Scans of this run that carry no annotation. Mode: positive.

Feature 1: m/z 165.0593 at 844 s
main peaks	84.9596 102.9702 104.9482 106.9637 120.0200 121.0164
other peaks	56.9650 70.9802 87.9936 88.9904 91.9397 92.9479 102.0092 103.0054 104.9634 105.9652 106.0040 116.9859 119.0188 120.9433 120.9808 122.9587 134.0356 134.9965 138.0306 138.9535 139.0273 152.9693

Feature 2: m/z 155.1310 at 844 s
main peaks	60.0809 99.0030 106.9434 108.9590 113.0188 127.0344 141.0135
other peaks	95.0082 122.9744 123.0030 124.9539

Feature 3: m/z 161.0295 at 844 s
main peaks	96.9374 113.0187 115.0144 127.0344 129.0301 133.0249 147.0411
other peaks	97.0037 114.9480 119.0167 132.9584 146.9731 147.0153

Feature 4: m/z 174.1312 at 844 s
main peaks	98.9595 132.0810 160.0139 161.0100 174.1286
other peaks	81.9445 84.9438 96.9635 100.9387 114.9643 116.9674 117.9663 118.0672 130.9824 131.9819 132.9779 142.9493 145.0885 145.9977 157.9983 159.0155 159.1047 160.9610

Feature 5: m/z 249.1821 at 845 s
main peaks	60.0807 84.9596 156.8894 174.9001 190.1266 192.9109 193.1225 202.8943 203.0222 218.1031 220.9057 221.0325 234.9200 238.9157
other peaks	184.8853 188.9688 206.9767 210.9192 220.9852 221.9070

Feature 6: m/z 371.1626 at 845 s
main peaks	371.1571
other peaks	84.9587 165.0475 183.7939 217.8770 339.1647 357.2463

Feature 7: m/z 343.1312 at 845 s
main peaks	240.2318 343.1306
other peaks	66.9687 84.9594 105.0330 131.9308 163.0744 297.8756 311.1580 315.8843 329.1671 329.8989

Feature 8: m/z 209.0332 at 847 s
main peaks	84.9596 102.9701 162.9953
other peaks	100.9581 144.9841 177.0068

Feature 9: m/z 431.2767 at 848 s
main peaks	253.1105 389.1877 431.2799
other peaks	56.9651 60.0809 71.9518 98.9837 151.0455 235.1021 235.1700 241.1133 267.0667 267.1282 271.1234 371.1718 390.1827 403.2101 404.2022

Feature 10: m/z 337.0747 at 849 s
main peaks	337.0742
other peaks	80.9468 84.9597 130.9813 144.9963 159.0125 173.0959 193.0327 199.8721 204.0884 218.8687 219.1443 219.8677 220.8806 230.8704 258.8628 259.1270 265.0377 277.1361 305.1206 308.8922 322.9231 323.1260

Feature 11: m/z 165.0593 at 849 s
main peaks	84.9596 102.9702 104.9483 106.9637 120.0200 121.0164
other peaks	56.9650 69.9830 70.9803 87.9936 88.9904 91.9398 92.9479 102.0094 104.9634 105.9653 106.0041 116.9857 119.0189 120.9437 120.9805 122.9586 134.0355 134.9965 138.0304 138.9533 139.0271 152.9692

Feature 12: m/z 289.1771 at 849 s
main peaks	90.9765 201.0882 220.9345 242.9287
other peaks	84.9595 247.1235 258.0958

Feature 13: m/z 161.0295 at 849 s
main peaks	96.9376 113.0188 115.0145 127.0345 129.0301 133.0253 133.0642 147.0408
other peaks	97.0040 114.9484 119.0163 132.9587 146.9734 147.0150

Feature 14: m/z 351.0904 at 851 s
main peaks	351.0910
other peaks	90.9769 103.0550 145.0644 155.0597 191.0163 204.0873 206.9279 218.8680 220.8851 258.8632 263.0565 274.9783 276.8663 304.9275 319.2158 322.9235

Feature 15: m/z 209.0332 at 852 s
main peaks	84.9597 102.9702 162.9955
other peaks	100.9581 144.9842 162.9593 177.0107

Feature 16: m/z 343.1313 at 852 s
main peaks	163.0751 240.2323 343.1289
other peaks	81.0695 84.9593 105.0334 269.8790 285.8766 287.8938 297.1814 297.8723 311.1511 311.8910 315.8810 329.1494 329.8974

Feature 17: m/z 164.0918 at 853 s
main peaks	68.9823 72.9371 74.9528 86.9926 87.9716 88.9684 90.9477 99.9351 101.0084 104.9634 117.9458 118.9430 119.0189 131.9614 132.9582 135.9564 137.0293 149.9727 150.9688
other peaks	55.9455 56.9425 86.9528 102.9477 103.9663 105.0027 105.9348 122.9740 133.0346

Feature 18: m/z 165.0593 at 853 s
main peaks	84.9596 102.9701 104.9482 106.9637 120.0200 121.0163
other peaks	56.9650 69.9829 70.9802 87.9936 88.9903 91.9396 92.9480 102.0093 103.0053 104.9633 105.9649 106.0041 116.9857 119.0188 120.9806 122.9582 134.0357 134.9964 138.0306 138.9534 139.0272 152.9691

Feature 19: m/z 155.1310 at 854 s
main peaks	60.0809 106.9434 108.9589 113.0188 127.0344 141.0135
other peaks	95.0081 99.0031 122.9750 123.0034 124.9538

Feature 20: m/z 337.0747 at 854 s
main peaks	337.0747
other peaks	84.9594 204.0859 218.8675 219.8671 220.8855 230.8750 234.9007 258.8615 276.8734 308.8940 309.8979 322.9267 323.1281

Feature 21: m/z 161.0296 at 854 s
main peaks	96.9377 113.0188 115.0145 127.0346 129.0302 133.0248
other peaks	97.0040 114.9481 119.0167 132.9587 146.9738 147.0150 147.0408

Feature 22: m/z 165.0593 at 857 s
main peaks	84.9596 102.9702 104.9482 106.9636 120.0199 121.0163 138.0304
other peaks	56.9650 69.9829 70.9802 87.9935 88.9903 91.9396 92.9480 102.0094 104.9632 105.9650 106.0041 106.9998 116.9855 119.0189 120.9805 122.9582 134.0355 134.9962 138.9538 139.0272 152.9691

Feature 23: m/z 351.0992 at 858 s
main peaks	90.9766 147.8101 155.0597 191.0175 204.0873 217.8208 218.8676 220.8843 258.8652 322.9142

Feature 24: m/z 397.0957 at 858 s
main peaks	91.0542 235.0644 253.0744 271.0849 279.0536 297.0641 397.0942
other peaks	131.0379 149.0485 197.0123 293.0686 311.0792

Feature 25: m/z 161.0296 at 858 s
main peaks	113.0189 115.0145 127.0346 129.0302 133.0250 147.0411
other peaks	96.9376 97.0040 114.9481 119.0168 132.9584 146.9734 147.0150

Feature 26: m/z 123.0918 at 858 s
main peaks	106.9435 108.9591 123.0942
other peaks	59.9307 59.9409 60.9381 76.9331 77.9404 80.0492 81.0700 83.0605 93.9353 94.9434 95.9512 109.9663 113.0190 120.9599

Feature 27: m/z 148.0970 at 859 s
main peaks	84.9597 102.9702
other peaks	88.0757 120.9809

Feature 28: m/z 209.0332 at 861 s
main peaks	84.9596 102.9701 162.9950
other peaks	100.9582 144.9844 162.9590 177.0072

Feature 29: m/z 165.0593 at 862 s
main peaks	70.9802 84.9596 91.9396 102.0094 102.9702 104.9482 106.9636 120.0199 121.0163 138.0303 152.9693
other peaks	56.9650 87.9935 88.9902 92.9482 103.0055 104.9632 105.9655 106.0040 116.9858 119.0187 120.9432 120.9807 122.9579 134.0354 134.9964 138.9533 139.0269

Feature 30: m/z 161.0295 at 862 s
main peaks	113.0187 115.0144 127.0344 129.0300 133.0247 147.0408
other peaks	96.9376 97.0039 114.9488 119.0163 132.9586 146.9731 147.0149

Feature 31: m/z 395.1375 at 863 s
main peaks	149.0473 235.0638 253.0741 271.0847 279.0538 297.0642 311.0794 363.1100 381.1215
other peaks	84.9594 131.0380 160.9910 178.9998 197.0114 261.0453 267.0915 293.0687 315.0718 364.1157

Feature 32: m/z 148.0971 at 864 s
main peaks	84.9596 102.9702
other peaks	88.0757 120.9810

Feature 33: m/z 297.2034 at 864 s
main peaks	60.0809 73.0468 84.9595 91.0572 95.0846 176.9000 194.9102 223.9052 224.9213 225.0420 250.9006 251.9012 253.8649 265.0212 266.9959 268.9116 269.9069 271.8742 279.2330 281.0531 282.9260 283.0301 283.9145 284.0242 285.0440
other peaks	135.1155 206.9102 240.9085

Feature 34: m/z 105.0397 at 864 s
main peaks	60.0447 70.0653 88.0757
other peaks	91.0238

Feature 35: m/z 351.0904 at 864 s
main peaks	351.0910
other peaks	84.9596 90.9768 204.0874 218.8696 220.8863 258.8641 274.9805 276.8728 319.2244 322.9232

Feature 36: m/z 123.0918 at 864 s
main peaks	106.9434 108.9592 123.0939
other peaks	59.9304 60.9383 76.9332 77.9405 80.0492 81.0696 83.0601 90.9494 93.9356 94.9437 95.9514 109.9663 113.0190 118.9434 120.9592

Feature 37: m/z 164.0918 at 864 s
main peaks	68.9822 72.9371 74.9527 86.9927 87.9715 88.9683 90.9476 99.9351 101.0083 104.9633 117.9457 118.9426 119.0189 131.9613 132.9582 135.9563 137.0293 149.9724 150.9688
other peaks	55.9455 56.9424 86.9527 102.9478 103.9666 105.0032 105.9349 122.9740 133.0345

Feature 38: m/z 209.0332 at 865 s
main peaks	84.9597 102.9701 162.9953
other peaks	100.9583 144.9846 162.9593 177.0074

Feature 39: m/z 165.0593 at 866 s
main peaks	70.9801 84.9596 91.9398 102.0093 102.9701 104.9482 106.9637 120.0200 121.0163 138.0306
other peaks	56.9650 69.9829 87.9937 88.9905 92.9480 103.0055 105.9655 106.0040 116.9860 119.0187 120.9432 120.9808 122.9582 134.0359 134.9965 138.9533 139.0271 152.9694

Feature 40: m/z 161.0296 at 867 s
main peaks	113.0186 115.0144 127.0344 129.0301 133.0247
other peaks	96.9376 97.0039 114.9489 119.0170 132.9582 146.9736 147.0148 147.0407

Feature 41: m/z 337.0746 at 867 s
main peaks	154.9323 172.9426 190.9533 218.8675 337.0723
other peaks	56.9648 62.0094 81.0697 84.9598 102.0906 123.1159 124.1195 131.9436 136.9211 186.9572 193.1379 200.8535 202.8739 220.8800 234.8969 243.1645 258.8629 276.8735 283.2651 290.8953 308.8938 322.9136 323.1175

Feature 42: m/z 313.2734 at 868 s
main peaks	57.0702 67.0545 69.0698 71.0855 81.0698 83.0854 85.1011 91.0542 95.0854 97.1011 107.0853 109.1011 111.1170 123.1166 133.1008 137.1325 141.1273 144.9341 147.1163 149.0230 155.1429 161.1318 245.2271 253.2514 263.2364 281.2483 299.0610 299.2577

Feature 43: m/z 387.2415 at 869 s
main peaks	337.2040 355.2150 373.2258 387.2464
other peaks	319.1928 327.1853 345.1591 356.2246 374.2320

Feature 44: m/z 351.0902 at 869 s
main peaks	351.0902
other peaks	63.0042 80.1018 90.9765 146.9444 155.0649 191.0159 202.8748 204.0878 218.8679 220.8822 221.9527 242.9865 258.8622 274.9784 276.8735 282.9050 304.9332 308.8940 319.0712 319.2154 322.9208 337.2057

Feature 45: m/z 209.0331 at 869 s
main peaks	84.9597 102.9702 162.9948
other peaks	100.9583 144.9837 162.9590 177.0101

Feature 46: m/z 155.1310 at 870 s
main peaks	60.0809 99.0033 106.9433 108.9590 113.0188 123.0035 127.0344 141.0135
other peaks	95.0082 120.9592 122.9749 124.9540

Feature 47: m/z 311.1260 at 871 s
main peaks	60.0809 142.9384 311.1264
other peaks	84.9594 91.0572 107.0520 225.0430

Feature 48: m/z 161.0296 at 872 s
main peaks	113.0187 115.0144 127.0344 129.0301 133.0248 147.0407
other peaks	96.9376 97.0040 114.9481 119.0173 132.9587 146.9733 147.0148

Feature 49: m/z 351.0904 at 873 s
main peaks	351.0914
other peaks	79.9433 90.9770 102.9492 109.1017 139.0142 141.0543 186.7777 191.0210 204.0868 218.8694 219.8725 220.8847 258.8629 274.9774 282.9063 319.2218 322.9224 337.1930 340.9634

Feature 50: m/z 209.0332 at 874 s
main peaks	84.9597 102.9702 162.9954
other peaks	100.9582 144.9841 162.9595 177.0103

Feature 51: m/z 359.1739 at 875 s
main peaks	239.1313 257.1418 275.1523 313.1647 359.1703
other peaks	112.9913 131.0012 271.1584 289.1695 327.1973 331.1777

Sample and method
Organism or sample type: Mus musculus
Mass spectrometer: Q Exactive HF
Study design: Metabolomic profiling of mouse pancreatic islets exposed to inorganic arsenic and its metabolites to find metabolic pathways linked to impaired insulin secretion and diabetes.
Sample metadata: material: pancreatic islets
Study: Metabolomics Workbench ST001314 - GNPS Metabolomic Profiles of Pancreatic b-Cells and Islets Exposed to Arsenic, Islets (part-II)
